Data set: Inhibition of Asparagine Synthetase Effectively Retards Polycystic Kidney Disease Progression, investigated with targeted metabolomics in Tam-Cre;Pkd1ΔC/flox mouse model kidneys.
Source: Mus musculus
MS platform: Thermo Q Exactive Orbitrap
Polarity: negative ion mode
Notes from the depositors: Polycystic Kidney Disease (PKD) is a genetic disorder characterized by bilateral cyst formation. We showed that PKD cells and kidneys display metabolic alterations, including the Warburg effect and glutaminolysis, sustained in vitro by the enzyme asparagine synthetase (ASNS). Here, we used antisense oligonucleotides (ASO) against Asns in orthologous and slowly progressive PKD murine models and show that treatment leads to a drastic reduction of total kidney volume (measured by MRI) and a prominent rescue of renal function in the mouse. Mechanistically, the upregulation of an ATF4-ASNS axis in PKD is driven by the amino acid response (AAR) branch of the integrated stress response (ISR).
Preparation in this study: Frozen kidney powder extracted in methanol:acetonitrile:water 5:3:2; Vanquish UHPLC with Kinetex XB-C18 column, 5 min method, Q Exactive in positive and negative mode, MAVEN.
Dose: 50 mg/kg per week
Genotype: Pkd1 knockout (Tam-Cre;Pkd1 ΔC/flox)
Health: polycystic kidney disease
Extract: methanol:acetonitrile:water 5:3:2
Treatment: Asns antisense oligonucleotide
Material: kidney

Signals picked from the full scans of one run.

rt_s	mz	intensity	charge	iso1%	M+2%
107	277.156	1.2e5	-	-	-
107	183.005	7.3e4	-	-	-
107	82.041	5.6e4	-	-	-
107	231.124	5.4e4	-	-	-
107	215.083	5.3e4	-	-	-
107	342.088	6.5e5	-	-	-
107	356.103	6.4e5	1	12	-
107	362.719	5.4e5	-	-	-
107	360.721	4.9e5	-	-	-
107	385.172	4.6e5	1	18	14
107	296.082	3.3e5	-	-	-
107	215.129	3.0e5	1	12	-
107	537.234	2.2e5	-	-	-
107	364.717	1.9e5	-	-	-
107	193.080	1.9e5	-	-	-
107	286.166	1.9e5	-	-	-
107	445.208	1.9e5	-	-	-
107	134.047	1.8e5	-	-	-
107	358.723	1.7e5	-	-	-
107	273.171	1.4e5	-	-	-
107	101.024	1.4e5	-	-	-
107	530.280	1.4e5	1	30	-
107	271.155	1.1e5	-	-	-
107	159.103	9.2e4	-	-	-
107	431.192	8.9e4	-	-	-
107	200.088	8.8e4	-	-	-
107	351.018	8.1e4	-	-	-
107	225.113	7.4e4	-	-	-
107	224.919	5.7e4	-	-	-
108	214.145	5.0e5	-	-	-
108	337.039	2.8e5	1	21	-
108	89.024	2.3e5	-	-	-
108	399.188	2.0e5	-	-	-
108	359.186	1.8e5	-	-	-
108	165.056	1.1e5	-	-	-
108	213.113	8.7e4	-	-	-
108	244.985	8.1e4	-	-	-
108	275.150	7.2e4	-	-	-
108	445.244	6.1e4	-	-	-
108	510.254	5.7e4	-	-	-
108	503.123	5.6e4	-	-	-
108	362.164	5.4e4	-	-	-
108	377.070	4.1e5	1	16	-
108	234.064	2.7e5	2	18	-
108	361.202	2.2e5	-	-	-
108	614.210	1.9e5	1	28	-
108	415.197	1.8e5	-	-	-
108	227.129	1.6e5	-	-	-
108	313.177	9.4e4	-	-	-
108	239.129	9.0e4	-	-	-
108	211.098	7.9e4	-	-	-
108	364.180	6.9e4	-	-	-
108	183.103	6.8e4	-	-	-
108	461.127	5.5e4	-	-	-
108	393.065	5.3e4	-	-	-
108	78.919	5.0e5	-	-	-
108	236.096	4.3e5	-	-	-
108	417.213	2.0e5	1	31	-
108	596.288	2.0e5	1	39	-
108	483.152	1.9e5	-	-	-
108	582.272	1.9e5	1	36	-
108	269.139	1.6e5	-	-	-
108	257.139	1.6e5	-	-	-
108	100.934	1.3e5	-	-	-
108	242.070	1.1e5	-	-	-
108	273.134	8.7e4	-	-	-
108	299.161	8.5e4	-	-	-
108	193.090	8.0e4	-	-	-
108	363.218	7.8e4	-	-	-
108	71.014	7.2e4	-	-	-
108	128.572	6.7e4	-	-	-
108	536.266	6.2e4	-	-	-
108	365.233	5.9e4	-	-	-
108	283.155	5.7e4	-	-	-
108	117.929	4.2e5	-	-	-
108	115.076	2.6e5	-	-	-
108	245.139	2.2e5	-	-	-
108	149.061	2.1e5	-	-	-
108	247.072	2.1e5	-	-	-
108	159.939	1.5e5	-	-	-
108	283.166	1.4e5	-	-	-
108	193.087	1.4e5	-	-	-
108	269.151	1.1e5	-	-	-
108	345.155	1.0e5	-	-	-
108	285.134	7.7e4	-	-	-
108	227.041	7.6e4	-	-	-
108	285.171	7.3e4	-	-	-
108	235.101	7.0e4	-	-	-
108	201.077	6.3e4	-	-	-
109	249.078	6.4e5	2	27	-
109	329.191	5.6e5	1	13	-
109	301.166	3.5e5	1	18	-
109	173.118	3.2e5	1	10	-
109	496.274	2.5e5	1	28	-
109	385.200	2.4e5	-	-	-
109	519.149	1.6e5	-	-	-
109	281.143	1.5e5	-	-	-
109	254.080	8.7e4	-	-	-
109	243.124	8.0e4	-	-	-
109	299.186	7.5e4	-	-	-
109	229.145	3.7e5	1	21	-
109	511.183	1.2e5	-	-	-
109	256.086	1.1e5	-	-	-
109	389.182	6.8e4	-	-	-
109	301.202	6.4e4	-	-	-
109	289.166	5.7e4	-	-	-
109	403.189	5.6e4	-	-	-
109	287.114	5.6e4	-	-	-
109	500.840	5.7e5	-	-	-
109	80.917	5.6e5	-	-	-
109	506.834	4.7e5	-	-	-
109	480.791	4.7e5	-	-	-
109	478.794	3.9e5	-	-	-
109	74.025	3.4e5	-	-	-
109	486.825	3.2e5	-	-	-
109	507.810	3.2e5	-	-	-
109	492.818	3.0e5	-	-	-
109	505.813	2.8e5	-	-	-
109	298.156	2.8e5	-	-	-
109	482.789	2.5e5	-	-	-
109	569.333	2.2e5	-	-	-
109	175.080	2.1e5	-	-	-
109	331.140	1.8e5	-	-	-
109	476.796	1.5e5	-	-	-
109	185.082	1.5e5	-	-	-
109	279.127	1.5e5	-	-	-
109	235.137	1.5e5	-	-	-
109	239.068	1.1e5	-	-	-
109	285.126	1.0e5	-	-	-
109	503.815	9.8e4	-	-	-
109	283.119	8.7e4	-	-	-
109	114.020	6.9e4	-	-	-
109	209.085	6.5e4	-	-	-
109	355.029	6.3e4	-	-	-
110	126.965	5.3e5	-	-	-
110	78.919	5.1e5	-	-	-
110	187.134	4.0e5	1	12	-
110	262.096	1.3e5	2	48	-
110	157.069	1.3e5	-	-	-
110	269.085	1.1e5	-	-	-
110	93.001	9.5e4	-	-	-
110	301.121	7.7e4	-	-	-
110	245.103	7.0e4	-	-	-
110	247.137	5.5e4	-	-	-
110	252.161	5.5e4	-	-	-
110	559.276	5.3e4	-	-	-
110	160.936	5.5e5	-	-	-
110	431.229	4.3e5	1	23	-
110	525.665	2.7e5	2	44	-
110	335.060	1.5e5	-	-	-
110	537.665	7.2e4	-	-	-
110	319.140	6.4e4	-	-	-
110	307.195	2.1e5	1	17	-
110	513.665	1.9e5	2	53	-
110	353.032	1.6e5	-	-	-
110	330.134	1.4e5	-	-	-
110	242.078	1.1e5	-	-	-
110	351.185	8.6e4	-	-	-
110	367.032	8.2e4	-	-	-
110	381.048	7.5e4	-	-	-
110	289.129	6.6e4	-	-	-
110	489.238	6.5e4	-	-	-
110	85.030	6.4e4	-	-	-
110	269.103	5.4e4	-	-	-
110	249.153	4.6e5	1	16	-
110	300.043	3.2e5	1	16	-
110	89.024	2.9e5	-	-	-
110	377.022	1.9e5	1	20	-
110	317.124	1.3e5	-	-	-
110	321.081	1.2e5	-	-	-
110	329.161	1.2e5	-	-	-
110	434.991	1.0e5	-	-	-
110	271.119	9.8e4	-	-	-
110	223.101	8.3e4	-	-	-
110	201.906	5.7e4	-	-	-
111	117.929	6.5e5	-	-	-
111	127.001	6.2e5	1	5	-
111	126.965	5.5e5	-	-	-
111	241.081	2.4e5	-	-	-
111	301.102	1.8e5	-	-	-
111	501.665	1.7e5	-	-	-
111	380.051	1.5e5	-	-	-
111	147.959	1.3e5	-	-	-
111	416.980	1.3e5	1	23	-
111	377.076	1.3e5	-	-	-
111	325.148	1.0e5	-	-	-
111	344.154	9.3e4	-	-	-
111	313.148	7.8e4	-	-	-
111	423.239	7.5e4	-	-	-
111	291.164	7.3e4	-	-	-
111	242.074	6.2e4	-	-	-
111	342.000	5.5e4	-	-	-
111	389.218	5.3e4	-	-	-
111	449.150	5.5e5	1	20	-
111	194.906	3.2e5	-	-	-
111	363.060	1.4e5	-	-	-
111	113.024	6.0e4	-	-	-
111	355.018	5.9e4	-	-	-
111	356.016	5.4e4	-	-	-
111	313.129	3.5e5	1	15	-
